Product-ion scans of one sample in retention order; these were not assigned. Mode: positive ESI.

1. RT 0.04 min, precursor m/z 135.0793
83.0241:3 84.0319:12 91.0543:2 93.0448:100 93.0700:3 94.0526:67 95.0550:4 95.0613:4 109.0400:2 135.0796:52

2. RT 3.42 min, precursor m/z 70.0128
56.9653:100 58.5050:3 67.5102:21

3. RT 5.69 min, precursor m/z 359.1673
69.0707:6 72.9374:8 82.0652:13 90.9476:11 95.0866:6 131.0004:7 140.9865:6 157.0179:6 165.0022:10 168.9944:7 169.0159:9 174.9904:8 184.0736:13 185.0135:8 189.0062:14 203.0217:7 211.0301:8 223.0297:11 229.0365:13 271.2064:8 357.1515:10 359.1669:100

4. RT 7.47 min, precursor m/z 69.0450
55.0421:1 69.0450:100

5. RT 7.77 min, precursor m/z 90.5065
56.9652:3 57.9352:14 59.9306:6 72.9373:5 74.9376:3 84.9457:5 86.9412:2 87.0040:10 88.0042:100 89.0018:47

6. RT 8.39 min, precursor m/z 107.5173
67.0551:2 67.9352:32 72.9374:5 77.0012:6 85.0069:5 86.0064:100 87.0042:3 88.0043:11 90.9487:3 95.0117:16 97.0095:10

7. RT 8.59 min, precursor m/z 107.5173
67.0298:2 67.0550:3 67.9352:28 72.9373:5 77.0018:3 85.0076:3 86.0064:100 87.0046:3 88.0043:9 90.9484:3 95.0117:15 97.0082:13

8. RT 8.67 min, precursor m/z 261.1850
57.0707:27 69.0625:5 84.9560:4 84.9606:23 102.8605:6 102.9714:6 116.0535:9 205.1250:9 223.7697:5 237.9106:15 255.9201:7 261.1843:100

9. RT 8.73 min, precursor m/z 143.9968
62.9294:4 71.0495:9 72.9373:4 81.0337:3 84.9598:90 85.0286:3 90.9476:3 97.0077:8 99.0441:38 100.1119:3 102.9703:24 103.9557:3 113.9637:5 114.9654:5 115.9631:3 116.9721:15 118.9679:4 120.0237:8 120.9810:13 121.9663:34 122.0194:100 127.0391:10

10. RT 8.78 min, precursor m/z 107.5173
67.0550:3 67.9352:21 72.9375:4 77.0012:5 85.0070:6 86.0065:100 88.0043:7 95.0117:14 97.0092:12

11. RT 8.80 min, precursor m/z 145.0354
62.9294:3 71.0494:10 72.0810:13 81.0335:4 84.9598:26 85.0286:3 97.0076:8 99.0441:36 100.1119:4 102.9703:7 103.9557:3 112.1121:4 116.9732:3 118.9677:7 120.9809:4 121.9663:27 122.0194:100 123.0241:2 123.9645:8 124.0151:3 127.0392:8 129.1404:3

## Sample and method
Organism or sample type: Mus musculus
MS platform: Q-Exactive
Preparation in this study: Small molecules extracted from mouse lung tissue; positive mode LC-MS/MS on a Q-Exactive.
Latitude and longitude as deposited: 32.84 N, 117.26 W
Time: 8 weeks
Genotype: LDLR knockout
Method: positive mode LC-MS/MS, Q-Exactive
Medium: high-fat diet
Treatment: air control
Setting: On counter
Material: lung tissue
Dataset: Mouse Lung Tissue Extract
Keywords: Mouse, Lung
